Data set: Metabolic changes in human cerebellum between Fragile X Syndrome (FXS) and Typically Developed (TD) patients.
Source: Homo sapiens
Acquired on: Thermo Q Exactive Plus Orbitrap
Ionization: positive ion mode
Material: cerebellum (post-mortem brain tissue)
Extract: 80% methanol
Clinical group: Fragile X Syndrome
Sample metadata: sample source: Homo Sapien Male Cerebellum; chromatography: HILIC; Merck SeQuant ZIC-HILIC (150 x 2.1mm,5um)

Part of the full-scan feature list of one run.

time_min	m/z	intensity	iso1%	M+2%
6.37	187.108	1.0e6	9	-
6.39	88.076	4.9e6	-	-
6.39	118.086	2.7e6	-	-
6.39	100.112	7.1e5	-	-
6.42	74.097	6.3e6	-	-
6.42	130.159	9.8e5	-	-
6.42	115.123	6.8e5	-	-
6.42	104.071	6.3e5	-	-
6.42	111.092	5.3e5	-	-
6.42	174.087	2.7e5	-	-
6.42	203.139	2.6e5	9	-
6.44	122.081	3.8e6	-	-
6.44	92.037	3.6e5	-	-
6.47	171.113	1.3e6	-	-
6.47	160.097	2.2e5	-	-
6.49	72.081	2.0e6	4	-
6.49	115.123	6.6e5	-	-
6.49	119.090	3.0e5	-	-
6.52	170.092	1.7e5	-	-
6.56	171.113	1.3e6	-	-
6.56	92.037	3.5e5	-	-
6.56	89.079	2.4e5	-	-
6.59	74.097	6.3e6	-	-
6.59	90.092	5.8e5	-	-
6.59	217.118	2.5e5	11	-
6.61	139.123	3.1e5	-	-
6.61	310.176	2.4e5	19	-
6.69	117.074	1.3e6	-	-
6.69	116.066	1.8e5	-	-
6.74	74.097	7.0e6	5	-
6.74	171.113	1.2e6	-	-
6.74	130.159	1.0e6	-	-
6.74	92.037	3.5e5	-	-
6.74	261.101	2.1e5	-	-
6.74	136.076	1.8e5	-	-
6.76	116.071	4.2e7	0	-
6.76	117.074	2.4e6	3	-
6.76	70.066	1.1e6	7	-
6.76	203.139	2.7e5	-	-
6.81	122.081	3.5e6	-	-
6.81	250.051	1.0e6	8	7
6.81	234.077	7.1e5	-	-
6.81	116.074	2.9e5	-	-
6.83	136.076	6.6e5	8	-
6.83	115.123	5.5e5	-	-
6.83	189.123	2.6e5	10	-
6.83	123.044	2.2e5	-	-
6.86	182.081	3.8e6	10	-
6.86	165.055	7.4e5	11	-
6.86	72.081	4.9e5	-	-
6.88	122.081	3.7e6	-	-
6.93	171.113	1.1e6	-	-
7.03	162.112	3.7e6	-	-
7.03	229.155	2.3e5	-	-
7.05	136.022	2.4e5	-	-
7.05	87.092	1.7e5	-	-
7.10	74.097	6.8e6	-	-
7.10	122.081	3.7e6	-	-
7.10	115.123	5.3e5	-	-
7.10	111.092	4.9e5	-	-
7.13	88.076	5.0e6	-	-
7.13	104.071	5.8e5	6	-
7.15	92.037	3.5e5	-	-
7.17	162.112	2.7e7	7	1
7.17	144.982	1.2e6	-	-
7.17	83.061	3.0e5	-	-
7.20	156.991	1.9e6	-	-
7.20	160.133	3.1e5	9	13
7.20	385.128	1.7e5	-	-
7.22	146.118	4.9e5	9	-
7.22	72.081	4.4e5	-	-
7.22	173.092	4.2e5	9	-
7.22	213.123	3.3e5	15	-
7.25	111.092	5.0e5	-	-
7.25	90.092	4.6e5	-	-
7.25	89.079	2.4e5	-	-
7.25	244.129	1.6e5	-	-
7.27	113.108	3.4e6	-	-
7.27	166.053	1.6e5	-	-
7.30	104.071	6.1e5	-	-
7.34	90.092	4.3e5	-	-
7.39	72.081	3.9e5	-	-
7.39	123.040	2.8e5	-	-
7.39	96.081	2.2e5	-	-
7.42	74.097	6.9e6	-	-
7.42	130.159	8.8e5	-	-
7.44	88.076	4.6e6	-	-
7.52	88.076	4.8e6	-	-
7.52	122.081	3.0e6	-	-
7.52	156.981	6.1e5	-	-
7.52	215.983	1.6e5	-	-
7.54	74.097	6.9e6	0	-
7.54	262.128	2.1e5	-	-
7.56	205.068	4.0e5	9	-
7.56	174.957	2.0e5	-	-
7.59	74.097	7.6e6	-	-
7.59	113.108	3.1e6	-	-
7.59	90.092	4.5e5	-	-
7.59	257.153	1.7e5	-	-
7.69	104.071	4.9e5	-	-
7.71	247.140	4.4e5	10	-
7.76	104.071	4.6e5	-	-
7.76	106.087	4.5e5	-	-
7.76	72.081	3.5e5	-	-
7.78	96.081	1.8e5	-	-
7.78	310.113	1.8e5	-	-
7.81	122.081	3.2e6	-	-
7.81	176.092	2.5e5	-	-
7.81	139.988	2.4e5	-	-
7.83	250.051	6.6e5	6	8
7.83	72.081	3.7e5	-	-
7.83	164.029	1.8e5	-	-
7.83	118.123	1.7e5	-	-
7.86	120.066	2.4e6	5	-
7.86	102.055	4.3e5	-	-
7.86	92.037	3.5e5	-	-
7.86	74.061	3.2e5	-	-
7.86	214.012	2.7e5	-	-
7.88	114.066	5.2e5	-	-
7.95	74.097	6.5e6	-	-
7.98	132.093	9.3e5	-	-
8.00	133.080	4.2e7	2	1
8.00	133.074	1.0e7	5	-
8.00	154.058	7.5e5	-	-
8.00	136.048	5.2e5	-	-
8.00	115.050	3.8e5	-	-
8.02	132.077	8.9e8	4	-
8.02	90.055	1.2e7	4	-
8.02	263.146	4.5e6	9	-
8.02	114.066	3.5e6	6	-
8.02	343.164	7.9e5	-	-
8.02	280.092	6.7e5	-	-
8.02	104.107	4.7e5	-	-
8.02	389.179	4.5e5	-	-
8.02	296.066	3.9e5	-	-
8.02	285.128	2.5e5	-	-
8.02	87.056	1.9e5	-	-
8.02	228.027	1.9e5	-	-
8.05	258.110	1.0e7	10	-
8.05	129.066	3.5e6	-	-
8.05	170.033	5.0e5	-	-
8.07	133.074	8.9e6	6	-
8.07	132.085	1.3e6	-	-
8.10	132.089	7.5e5	-	-
8.10	132.059	4.8e5	-	-
8.12	129.066	5.9e6	6	-
8.12	83.061	5.6e5	-	-
8.12	264.119	3.1e5	-	-
8.12	131.086	2.5e5	-	-
8.14	74.097	7.7e6	6	-
8.17	147.076	2.7e7	-	-
8.17	88.076	4.9e6	-	-
8.17	118.086	3.9e5	-	-
8.19	130.050	1.8e7	-	-
8.19	169.058	1.3e6	-	-
8.19	126.022	1.1e6	-	-
8.19	191.040	2.7e5	-	-
8.19	204.087	1.6e5	-	-
8.22	244.023	2.3e5	-	-
8.24	84.045	3.3e6	5	-
8.24	169.058	1.6e6	6	-
8.24	90.092	4.6e5	-	-
8.24	146.092	3.5e5	-	-
8.24	123.055	2.1e5	-	-
8.24	151.048	2.1e5	-	-
8.27	147.076	3.5e7	6	1
8.27	130.050	2.4e7	6	-
8.27	74.097	6.9e6	-	-
8.27	88.076	5.0e6	-	-
8.27	171.076	6.0e5	10	-
8.27	101.071	5.1e5	6	-
8.27	185.032	4.6e5	-	-
8.27	95.061	3.0e5	-	-
8.27	333.169	1.8e5	-	-
8.29	122.081	2.7e6	-	-
8.29	148.073	2.7e5	-	-
8.29	169.986	2.7e5	-	-
8.31	126.022	4.2e6	2	4
8.31	104.071	3.7e5	-	-
8.31	148.004	3.0e5	-	-
8.31	130.045	1.8e5	16	-
8.34	101.071	4.6e5	-	-
8.36	72.081	3.2e5	-	-
8.36	83.061	3.0e5	-	-
8.39	133.061	6.3e5	-	-
8.44	88.076	4.9e6	-	-
8.44	122.081	3.0e6	-	-
8.44	130.159	8.9e5	-	-
8.44	90.092	4.6e5	5	-
8.44	118.087	3.7e5	-	-
8.51	156.991	1.9e6	-	-
8.51	130.159	9.8e5	-	-
8.53	104.071	6.7e6	-	-
8.53	86.061	1.4e6	-	-
8.56	87.045	2.4e6	-	-
8.56	190.071	6.9e5	8	-
8.56	264.119	2.5e5	10	-
8.56	235.129	1.8e5	-	-
8.58	158.986	8.1e5	-	-
8.61	74.097	6.8e6	-	-
8.63	104.071	1.6e7	0	-
8.63	87.045	3.9e6	4	-
8.63	86.061	3.3e6	4	-
8.63	105.074	6.9e5	9	-
8.63	90.092	4.5e5	-	-
8.63	256.093	2.9e5	11	-
8.63	114.092	2.2e5	-	-
8.65	74.097	7.0e6	-	-
8.70	106.050	6.7e5	5	-
8.70	308.091	3.7e5	12	-
8.70	72.081	3.6e5	-	-
8.70	214.012	2.0e5	-	-
8.73	95.061	3.1e5	-	-
8.75	88.076	5.0e6	5	-
8.75	250.051	2.1e6	6	8
8.75	192.024	3.6e5	-	-
8.75	365.105	3.4e5	17	-
8.75	140.986	2.2e5	-	-
8.75	381.079	1.9e5	-	-
8.75	148.054	1.8e5	-	-
8.75	364.121	1.6e5	14	-
8.78	74.097	6.6e6	5	-
8.78	122.081	3.9e6	-	-
8.78	84.045	3.3e6	5	-
8.78	216.063	1.9e6	6	-
8.78	102.055	1.4e6	5	-
8.78	234.077	1.2e6	8	5
8.78	238.045	7.7e5	6	-
8.78	118.061	4.1e5	-	-
8.78	254.019	2.8e5	-	-
8.78	333.169	2.5e5	-	-
8.78	384.115	1.7e5	-	-
8.80	148.060	3.2e7	0	1
8.80	130.050	8.3e6	6	1
8.80	149.064	1.7e6	2	-
8.80	176.103	1.4e6	-	-
8.80	159.076	8.0e5	-	-
8.80	351.033	4.4e5	-	-
8.80	118.086	3.5e5	8	-
8.80	245.007	3.1e5	12	48
8.80	373.015	2.1e5	-	-
8.80	198.053	2.0e5	-	-
8.80	353.028	1.6e5	-	-
8.82	246.156	3.6e5	12	-
8.82	171.076	2.2e5	-	-
8.85	206.055	4.5e5	7	-
8.85	198.037	3.6e5	-	-
8.85	262.051	2.8e5	-	-
8.85	133.076	2.7e5	16	-
8.85	214.059	2.4e5	-	-
8.87	176.103	2.6e6	6	-
8.87	159.076	1.6e6	6	-
8.87	198.085	4.6e5	7	-
8.87	220.019	2.8e5	-	-
8.87	222.029	2.2e5	-	-
8.90	184.073	1.3e7	5	1
8.90	176.055	5.0e5	8	-
8.90	218.150	1.9e5	-	-
8.90	158.045	1.7e5	-	-
8.92	162.076	2.0e5	-	-
8.95	83.061	3.0e5	-	-
8.95	88.040	2.0e5	-	-
8.97	74.097	6.9e6	4	-
8.97	241.129	3.9e6	10	1
8.97	156.077	3.5e6	7	-
8.97	134.045	1.3e6	4	-
8.97	110.072	5.4e5	7	-
8.99	230.991	7.1e5	7	43
8.99	187.001	4.2e5	6	40
8.99	228.028	3.3e5	-	-
8.99	272.017	2.2e5	-	-
8.99	223.119	2.2e5	-	-
9.02	74.097	6.8e6	-	-
9.02	252.973	1.8e5	-	-
9.04	122.081	2.7e6	-	-
9.04	178.009	1.8e5	-	-
9.14	90.092	4.4e5	-	-
9.14	123.041	3.4e5	-	-
9.19	104.071	3.5e5	-	-
9.21	88.076	4.7e6	5	-
9.21	232.129	3.9e5	10	-
9.21	92.037	3.1e5	8	-
9.26	156.991	2.1e6	-	-
9.26	90.092	4.5e5	-	-
9.29	245.113	2.0e5	-	-
9.36	113.108	2.2e6	-	-
9.36	132.077	6.7e5	-	-
9.39	90.092	4.8e5	-	-
9.41	123.041	3.5e5	-	-
9.46	136.022	2.3e5	-	-
9.46	142.026	2.2e5	-	-
9.48	241.031	3.4e5	7	9
9.48	144.982	3.2e5	-	-
9.51	83.061	2.7e5	-	-
9.53	104.107	4.2e5	-	-
9.56	74.097	7.4e6	-	-
9.56	142.026	5.8e5	-	-
9.56	164.008	2.3e5	-	-
9.63	156.991	2.1e6	-	-
9.63	123.040	3.4e5	-	-
9.65	104.107	1.1e7	-	-
9.68	113.108	2.2e6	-	-
9.68	83.061	3.2e5	-	-
9.70	122.081	3.2e6	-	-
9.70	335.074	1.9e5	-	-
9.73	130.159	7.1e5	-	-
9.73	104.071	3.6e5	-	-
9.73	233.149	1.9e5	-	-
9.75	234.077	1.0e6	7	5
9.75	104.104	4.3e5	-	-
9.75	278.017	2.1e5	-	-
9.78	122.081	3.3e6	-	-
9.78	90.092	4.6e5	-	-
9.78	203.053	3.7e5	-	-
9.78	104.112	2.3e5	-	-
9.78	278.994	1.6e5	-	-
9.80	88.076	5.2e6	-	-
9.80	233.113	4.1e5	11	-
9.80	118.086	3.6e5	-	-
9.80	83.061	2.9e5	-	-
9.82	104.107	5.3e7	0	-
9.82	74.097	7.4e6	-	-
9.82	105.111	3.2e6	2	-
9.82	113.108	2.3e6	-	-
9.85	90.092	5.0e5	-	-
9.87	88.076	5.2e6	5	-
9.87	104.110	3.5e5	-	-
9.87	136.022	2.7e5	10	-
9.95	133.076	2.6e5	18	-
9.97	74.097	6.6e6	-	-
9.97	88.076	5.0e6	-	-
10.02	122.081	2.7e6	-	-
10.02	158.986	8.2e5	-	-
10.02	236.957	2.0e5	-	-
10.09	142.948	1.8e5	-	-
10.14	74.097	6.4e6	-	-
10.21	123.041	3.3e5	-	-
10.24	122.081	2.5e6	-	-
10.34	122.081	2.5e6	-	-
10.36	133.076	2.6e5	-	-
10.38	113.108	2.1e6	-	-
10.41	74.097	6.6e6	0	-
10.43	305.098	1.9e6	11	2
10.43	350.156	1.0e6	13	2
10.43	132.077	8.2e5	-	-
10.43	148.060	6.2e5	-	-
10.43	327.080	4.2e5	16	-
10.43	111.092	4.0e5	-	-
10.51	203.150	6.8e5	9	-
10.51	104.071	3.1e5	-	-
10.56	130.159	7.3e5	-	-
10.58	88.076	5.1e6	-	-
10.65	113.108	2.2e6	-	-
10.65	95.061	3.1e5	-	-
10.68	74.097	7.1e6	-	-
10.68	130.159	7.2e5	-	-
10.80	74.097	7.1e6	-	-
10.90	95.061	3.0e5	-	-
10.97	130.159	7.1e5	-	-
11.04	90.092	4.6e5	-	-
11.09	111.092	3.9e5	-	-
11.12	74.097	6.9e6	-	-
11.12	113.108	2.0e6	-	-
11.17	74.097	6.6e6	-	-
11.26	122.081	2.2e6	-	-
11.29	113.108	1.9e6	-	-
11.29	104.071	3.0e5	-	-
11.41	158.986	8.3e5	-	-
11.41	90.092	4.7e5	-	-
11.48	988.703	1.6e5	-	-
11.51	74.097	7.1e6	-	-
11.53	130.159	7.1e5	-	-
11.58	132.077	9.8e6	5	1
11.58	122.081	2.6e6	-	-
11.58	104.107	9.2e5	-	-
11.58	118.086	8.3e5	6	-
11.58	104.071	5.5e5	-	-
11.58	111.092	4.9e5	-	-
11.58	123.040	3.4e5	-	-
11.58	116.071	1.6e5	-	-
11.60	74.097	7.1e6	-	-
11.60	113.108	2.0e6	-	-
11.65	74.097	6.9e6	-	-
11.75	74.097	7.3e6	-	-
11.75	88.076	5.2e6	-	-
11.75	122.081	2.1e6	-	-
11.75	90.092	4.8e5	-	-
11.75	161.128	2.2e5	-	-
11.80	133.076	2.7e5	-	-
11.94	156.991	2.1e6	-	-
11.99	123.055	3.1e5	-	-
12.01	122.081	2.2e6	-	-
12.06	74.097	7.2e6	-	-
12.06	113.108	2.0e6	-	-
12.09	130.159	7.1e5	-	-
12.21	90.092	5.0e5	-	-
12.23	74.097	7.2e6	-	-
12.26	123.041	3.3e5	-	-
12.28	95.061	2.9e5	-	-
12.28	136.022	2.5e5	-	-
